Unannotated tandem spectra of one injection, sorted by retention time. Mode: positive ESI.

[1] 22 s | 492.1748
#质荷比 相对强度
150.058 999
133.032 394
104.053 274
151.061 76
148.061 54
152.055 49
102.055 40
134.035 29

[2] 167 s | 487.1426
#质荷比 相对强度
487.145 999
310.128 344
292.115 142
428.852 116
410.849 74
368.885 73
446.864 73
264.125 73
146.060 56
120.079 56

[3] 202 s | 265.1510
#质荷比 相对强度
177.055 999
145.028 737
117.034 246
120.081 241
149.060 133
146.031 88
178.057 85
98.976 66
119.087 37
135.081 34

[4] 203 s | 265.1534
#质荷比 相对强度
177.055 999
145.028 971
117.034 202
149.060 169
178.058 103
146.031 72
120.082 62
89.040 39
134.037 35
98.975 25

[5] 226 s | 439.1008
#质荷比 相对强度
277.048 999
437.235 457
255.065 400
278.051 224
439.100 188
274.037 165
129.103 149
329.036 132
256.068 118
230.134 105

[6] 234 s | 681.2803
#质荷比 相对强度
319.130 999
301.118 556
259.106 150
337.141 128
302.121 117
181.051 106
320.132 96
271.059 91
177.055 88
86.097 81

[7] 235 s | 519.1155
#质荷比 相对强度
271.061 999
272.064 128
86.098 106
273.073 57
136.076 52
129.103 49
181.050 45
177.054 41
110.072 36
159.084 35

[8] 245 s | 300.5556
#质荷比 相对强度
255.066 999
256.070 185
98.976 145
137.060 111
199.074 95
110.977 82
219.017 81
227.068 80
182.027 73
159.000 58

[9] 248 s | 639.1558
#质荷比 相对强度
207.065 999
175.038 306
181.051 108
208.070 97
147.045 65
129.102 65
177.054 50
255.064 50
176.042 43
136.075 30

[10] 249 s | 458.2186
#质荷比 相对强度
381.132 999
255.065 822
399.143 330
369.132 298
382.137 257
256.071 129
177.053 115
400.149 115
309.116 100
84.045 76

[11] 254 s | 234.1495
#质荷比 相对强度
201.116 999
172.076 429
173.085 388
186.093 328
145.087 242
188.106 158
157.090 129
216.141 123
202.118 101
198.926 77

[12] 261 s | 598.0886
#质荷比 相对强度
345.028 999
363.039 952
327.019 505
309.008 368
471.060 342
489.070 258
387.039 246
531.081 187
369.028 187
346.032 180

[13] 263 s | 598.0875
#质荷比 相对强度
345.029 999
363.039 869
327.017 536
309.005 420
177.056 368
471.059 337
489.069 292
531.082 260
387.037 224
346.034 173

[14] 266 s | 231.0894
#质荷比 相对强度
98.976 999
128.987 471
110.976 465
116.987 239
170.997 237
158.995 141
136.991 136
182.996 134
189.007 130
146.996 100

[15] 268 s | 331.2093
#质荷比 相对强度
331.209 999
329.195 360
177.055 110
98.974 72
261.033 60
145.028 55
243.020 53
181.053 50
151.040 45
130.065 43

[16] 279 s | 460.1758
#质荷比 相对强度
177.054 999
460.178 345
248.129 319
448.159 305
299.054 277
145.028 210
178.058 130
447.153 107
240.078 83
258.090 82

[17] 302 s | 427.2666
#质荷比 相对强度
427.266 999
425.248 129
151.039 38
114.066 31
367.177 29
349.169 28
273.063 23

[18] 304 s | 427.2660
#质荷比 相对强度
427.267 999
425.254 310
383.177 48

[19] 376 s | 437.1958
#质荷比 相对强度
437.193 999
371.211 190
353.198 83
259.123 53
435.333 52
354.206 26
372.211 22
368.895 22
158.094 21
303.122 21

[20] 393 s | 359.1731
#质荷比 相对强度
156.037 999
131.002 526
149.012 430
158.997 303
147.032 272
311.065 256
293.055 238
337.206 228
98.976 222
228.057 208

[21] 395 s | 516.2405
#质荷比 相对强度
460.214 999
516.240 421
362.236 368
442.204 281
461.217 243
136.930 140
363.238 125
184.073 114
154.943 113
350.232 113

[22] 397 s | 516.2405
#质荷比 相对强度
184.074 999
460.213 526
362.237 230
516.244 228
461.218 91
442.205 90
136.931 85
350.236 69
363.238 58
125.001 47

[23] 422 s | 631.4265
#质荷比 相对强度
335.189 999
317.178 405
353.200 382
336.195 240
354.200 75
318.180 48
595.250 43
337.193 37
466.287 36
355.209 34

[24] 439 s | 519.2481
#质荷比 相对强度
519.246 999
134.981 182
425.268 147
385.276 135
209.020 89
407.253 83
487.218 54
81.071 43
501.237 43
121.100 40

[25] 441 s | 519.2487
#质荷比 相对强度
519.248 999
134.983 306
209.018 194
385.274 153
425.264 147
184.075 104
487.224 80
426.269 78
386.277 65
502.243 64

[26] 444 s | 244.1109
#质荷比 相对强度
150.948 999
168.957 657
136.932 563
118.921 543
186.967 419
204.979 317
154.942 247
172.954 172
95.087 67
190.961 65

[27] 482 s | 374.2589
#质荷比 相对强度
337.206 999
131.002 477
319.194 448
149.014 306
338.209 215
197.119 135
320.199 108
109.102 106
95.084 89
355.217 89

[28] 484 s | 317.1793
#质荷比 相对强度
317.179 999
110.974 72
128.986 64
97.967 47
227.095 38
143.003 31
279.129 29
137.025 27
209.083 27
232.938 26

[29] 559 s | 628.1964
#质荷比 相对强度
355.069 999
223.064 580
299.062 477
285.009 314
356.073 311
371.103 234
359.027 210
281.051 195
357.069 181
225.045 172

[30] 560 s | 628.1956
#质荷比 相对强度
355.070 999
223.064 531
299.061 470
356.071 319
285.010 256
357.069 198
359.028 193
371.099 192
225.045 172
281.052 163

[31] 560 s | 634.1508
#质荷比 相对强度
634.150 999
357.066 307
358.068 166
223.061 148
356.069 136
361.023 128
287.005 122
299.071 107
632.424 103
224.068 90

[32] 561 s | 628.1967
#质荷比 相对强度
355.071 999
223.063 652
285.011 488
299.062 447
356.073 290
281.053 264
225.045 241
359.029 213
371.103 207
357.071 203

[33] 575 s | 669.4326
#质荷比 相对强度
669.429 999
87.045 152
646.427 78
646.928 47
203.132 45
341.190 42

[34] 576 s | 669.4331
#质荷比 相对强度
669.430 999
87.045 123
646.926 64
646.428 47
649.405 38

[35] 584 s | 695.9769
#质荷比 相对强度
87.045 999
203.128 678
117.089 379
675.473 350
158.964 280
261.163 267
675.957 247

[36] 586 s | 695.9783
#质荷比 相对强度
87.045 999
203.125 398
675.452 359

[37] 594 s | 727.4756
#质荷比 相对强度
727.475 999
87.045 292
704.978 38
359.199 32
261.165 31
631.395 31
704.461 30
319.207 30

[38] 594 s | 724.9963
#质荷比 相对强度
87.045 999
704.475 572
145.087 375
117.090 296
203.130 286
417.250 256

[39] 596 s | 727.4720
#质荷比 相对强度
727.475 999
87.045 231
704.476 46
261.172 36
704.970 29
200.119 28
705.454 28
203.129 28
724.811 28

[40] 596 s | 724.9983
#质荷比 相对强度
87.045 999
704.980 226
200.123 209
261.168 194
417.241 179
117.091 173

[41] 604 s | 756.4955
#质荷比 相对强度
756.495 999
87.045 195
733.495 49
734.007 42
203.126 41
261.166 26

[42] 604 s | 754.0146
#质荷比 相对强度
87.045 999
733.499 246
733.998 218
203.126 166
365.105 119
754.022 113

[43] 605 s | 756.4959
#质荷比 相对强度
756.494 999
87.046 147
733.993 51
81.031 38
203.131 37
341.193 32
417.247 30
399.231 29
754.004 28

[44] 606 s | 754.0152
#质荷比 相对强度
87.045 999
203.128 376
733.486 288
88.048 208
319.208 175
145.085 172
229.144 154
233.173 149

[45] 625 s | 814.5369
#质荷比 相对强度
814.539 999
87.045 203
200.121 52
203.127 50
417.249 49
812.565 40
157.123 31
261.166 28

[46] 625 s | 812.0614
#质荷比 相对强度
87.045 999
203.127 373
200.122 239
175.130 197
117.090 184

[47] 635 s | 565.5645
#质荷比 相对强度
282.279 999
310.311 854
299.305 274
327.339 233
311.313 214
281.294 197
158.964 178
283.282 153
226.946 129
309.327 111

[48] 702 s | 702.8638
#质荷比 相对强度
226.952 999
158.965 268
362.927 110
90.976 81
227.955 58
294.938 52
430.923 52
265.959 50
365.097 49

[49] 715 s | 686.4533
#质荷比 相对强度
686.453 999
226.950 159
158.964 93
145.089 51
683.452 51

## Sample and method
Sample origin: Mus musculus
Acquired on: maXis
Study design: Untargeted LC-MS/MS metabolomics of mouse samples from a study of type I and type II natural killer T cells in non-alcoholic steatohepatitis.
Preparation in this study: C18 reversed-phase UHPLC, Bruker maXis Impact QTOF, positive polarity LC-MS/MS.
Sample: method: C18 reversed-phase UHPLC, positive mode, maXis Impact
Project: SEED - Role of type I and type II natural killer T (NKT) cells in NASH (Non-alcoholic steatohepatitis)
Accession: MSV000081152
